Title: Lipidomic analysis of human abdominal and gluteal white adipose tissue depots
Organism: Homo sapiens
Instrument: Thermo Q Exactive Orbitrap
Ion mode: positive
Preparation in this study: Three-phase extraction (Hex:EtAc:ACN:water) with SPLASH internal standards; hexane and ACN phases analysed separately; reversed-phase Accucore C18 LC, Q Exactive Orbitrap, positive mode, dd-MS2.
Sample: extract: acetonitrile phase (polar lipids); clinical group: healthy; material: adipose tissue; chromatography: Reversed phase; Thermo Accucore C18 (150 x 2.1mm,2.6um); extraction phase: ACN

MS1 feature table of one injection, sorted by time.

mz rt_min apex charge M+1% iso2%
598.506 5.49 2.2e5 - - -
302.145 5.49 9.4e4 - - -
1168.854 5.49 6.9e4 - - -
372.067 5.49 6.4e4 - - -
488.359 5.49 6.2e4 - - -
524.453 5.53 2.3e5 - - -
640.896 5.53 2.2e5 - - -
336.261 5.53 1.5e5 3 61 -
1124.827 5.53 1.0e5 1 63 -
454.293 5.58 3.7e5 1 35 -
412.416 5.58 1.8e5 - - -
1080.801 5.58 1.3e5 1 74 -
1006.770 5.58 7.7e4 - - -
860.600 5.58 6.8e4 - - -
316.213 5.58 5.9e4 - - -
583.379 5.62 3.4e5 - - -
450.359 5.62 2.9e5 - - -
375.348 5.62 1.1e5 2 71 -
480.427 5.66 2.5e5 - - -
389.255 5.66 1.7e5 - - -
453.862 5.66 1.1e5 - - -
507.368 5.66 1.1e5 - - -
257.100 5.66 8.7e4 - - -
371.327 5.66 7.8e4 - - -
259.133 5.66 7.6e4 - - -
391.830 5.66 7.1e4 - - -
840.658 5.71 4.7e5 1 53 -
371.164 5.71 4.5e5 - - -
266.173 5.71 4.3e5 - - -
790.560 5.71 4.0e5 1 58 -
343.132 5.71 3.3e5 - - -
788.545 5.71 3.0e5 1 45 -
845.614 5.71 2.5e5 - - -
425.135 5.71 2.3e5 - - -
368.883 5.71 2.2e5 - - -
670.563 5.71 1.9e5 - - -
439.151 5.71 1.9e5 - - -
385.179 5.71 1.9e5 - - -
1036.774 5.71 1.8e5 1 61 -
391.259 5.71 1.6e5 - - -
352.247 5.71 1.5e5 - - -
365.278 5.71 1.4e5 - - -
474.380 5.71 1.2e5 - - -
493.123 5.71 1.1e5 - - -
422.883 5.71 1.1e5 - - -
426.843 5.71 1.0e5 - - -
518.406 5.71 1.0e5 - - -
288.254 5.71 9.6e4 - - -
255.160 5.71 9.4e4 - - -
405.301 5.71 8.1e4 - - -
817.575 5.71 8.0e4 - - -
443.833 5.71 7.8e4 - - -
638.311 5.71 7.5e4 - - -
257.191 5.71 6.7e4 - - -
948.721 5.76 2.7e5 1 57 -
370.332 5.76 2.5e5 - - -
992.747 5.76 2.1e5 1 71 -
683.368 5.76 1.1e5 - - -
750.403 5.76 1.1e5 - - -
814.560 5.76 7.7e4 - - -
462.368 5.76 7.0e4 - - -
259.191 5.80 4.0e5 - - -
402.359 5.80 3.3e5 - - -
767.389 5.80 3.2e5 1 44 -
783.576 5.80 2.0e5 - - -
436.400 5.80 1.8e5 - - -
659.289 5.80 1.8e5 - - -
573.851 5.80 1.1e5 - - -
584.381 5.80 1.0e5 - - -
641.398 5.80 8.9e4 - - -
300.218 5.80 7.5e4 - - -
516.392 5.80 7.1e4 - - -
370.129 5.80 5.9e4 - - -
527.516 5.84 4.9e5 - - -
904.695 5.84 3.5e5 1 49 -
583.880 5.84 3.2e5 - - -
561.365 5.84 1.2e5 - - -
519.360 5.84 1.2e5 - - -
451.362 5.84 8.9e4 - - -
490.346 5.84 8.6e4 - - -
522.374 5.89 5.1e5 - - -
823.605 5.89 4.9e5 1 49 -
412.307 5.89 4.7e5 2 57 -
461.364 5.89 4.1e5 2 42 -
342.338 5.89 2.0e5 - - -
521.382 5.89 1.5e5 - - -
336.327 5.89 1.5e5 - - -
448.336 5.89 1.5e5 - - -
860.669 5.93 4.2e5 1 59 16
829.618 5.93 2.4e5 1 63 -
392.374 5.93 1.6e5 - - -
484.381 5.93 1.4e5 - - -
479.374 5.93 9.2e4 - - -
300.203 5.93 8.2e4 - - -
414.868 5.93 8.0e4 - - -
372.067 5.93 7.2e4 - - -
397.320 5.98 3.7e5 2 47 -
298.311 5.98 2.2e5 - - -
435.346 5.98 1.9e5 - - -
470.350 5.98 1.7e5 2 73 -
824.663 5.98 1.6e5 1 65 -
398.327 5.98 1.6e5 - - -
389.589 5.98 1.2e5 - - -
461.830 5.98 7.2e4 - - -
816.642 6.02 4.2e5 1 41 14
837.658 6.02 3.0e5 1 54 -
427.283 6.02 7.5e4 - - -
478.179 6.06 2.4e5 1 40 25
772.616 6.11 3.8e5 1 44 -
427.266 6.11 1.2e5 3 86 -
560.874 6.11 6.9e4 - - -
482.857 6.11 5.8e4 - - -
351.100 6.15 1.6e5 - - -
538.146 6.15 8.3e4 - - -
567.366 6.15 7.8e4 - - -
481.285 6.20 4.1e5 1 34 -
553.897 6.20 1.9e5 2 75 -
497.259 6.20 1.2e5 - - -
728.590 6.24 3.9e5 1 39 -
251.001 6.24 6.5e4 - - -
269.175 6.24 5.1e4 - - -
417.347 6.29 6.5e4 - - -
684.564 6.33 3.6e5 1 46 -
707.595 6.33 3.2e5 - - -
747.363 6.33 1.0e5 - - -
454.463 6.33 6.8e4 - - -
299.222 6.33 5.4e4 - - -
457.273 6.37 4.8e5 1 30 -
686.522 6.37 3.4e5 - - -
443.833 6.37 6.2e4 - - -
731.389 6.42 2.6e5 1 33 42
476.309 6.42 5.3e4 - - -
270.316 6.42 4.8e4 - - -
552.393 6.42 4.6e4 - - -
565.406 6.46 5.0e5 - - -
801.554 6.46 4.2e5 - - -
640.537 6.46 3.9e5 1 41 -
749.400 6.46 2.5e5 1 39 -
726.434 6.46 1.3e5 1 49 -
804.503 6.46 1.1e5 - - -
313.238 6.46 9.3e4 - - -
257.191 6.46 6.3e4 - - -
546.438 6.46 5.1e4 - - -
287.149 6.46 5.0e4 - - -
716.402 6.51 4.8e5 1 66 -
744.445 6.51 4.3e5 1 41 -
409.311 6.51 3.8e5 - - -
711.447 6.51 3.7e5 - - -
694.420 6.51 2.3e5 - - -
510.489 6.51 1.4e5 - - -
324.327 6.51 1.3e5 - - -
739.478 6.51 1.3e5 - - -
732.376 6.51 1.3e5 - - -
772.477 6.51 9.4e4 1 72 -
260.158 6.51 6.3e4 - - -
716.472 6.51 6.3e4 - - -
557.347 6.51 5.8e4 - - -
376.271 6.51 5.6e4 - - -
411.173 6.51 5.4e4 - - -
270.215 6.51 5.2e4 - - -
695.428 6.55 4.3e5 - - -
465.378 6.55 3.0e5 - - -
319.227 6.55 2.0e5 - - -
860.597 6.55 6.4e4 - - -
414.359 6.60 4.9e5 - - -
596.511 6.60 3.4e5 1 41 -
774.567 6.60 1.7e5 1 47 -
386.400 6.60 1.1e5 - - -
291.195 6.60 4.6e4 - - -
798.566 6.64 8.2e4 - - -
391.830 6.64 5.5e4 - - -
511.821 6.64 5.0e4 - - -
427.358 6.68 1.3e5 - - -
818.593 6.68 8.1e4 - - -
499.305 6.68 8.0e4 - - -
315.254 6.68 6.1e4 - - -
293.174 6.68 5.8e4 - - -
552.485 6.73 3.5e5 1 35 -
495.891 6.73 2.0e5 2 64 -
436.872 6.73 1.9e5 - - -
560.922 6.73 1.5e5 2 65 -
817.575 6.73 7.3e4 - - -
516.392 6.73 5.9e4 - - -
556.422 6.73 5.8e4 - - -
513.391 6.77 4.5e5 - - -
541.423 6.77 2.7e5 - - -
447.384 6.77 1.6e5 - - -
471.289 6.77 1.5e5 - - -
328.257 6.77 1.1e5 - - -
562.819 6.77 7.3e4 - - -
478.390 6.82 4.1e5 1 35 -
409.311 6.82 3.3e5 - - -
399.348 6.82 6.2e4 - - -
503.415 6.82 5.8e4 - - -
654.496 6.86 4.0e5 1 38 -
356.353 6.86 8.2e4 - - -
439.817 6.86 5.8e4 - - -
601.442 6.86 5.0e4 - - -
508.459 6.91 3.4e5 1 31 -
317.116 6.91 5.3e4 - - -
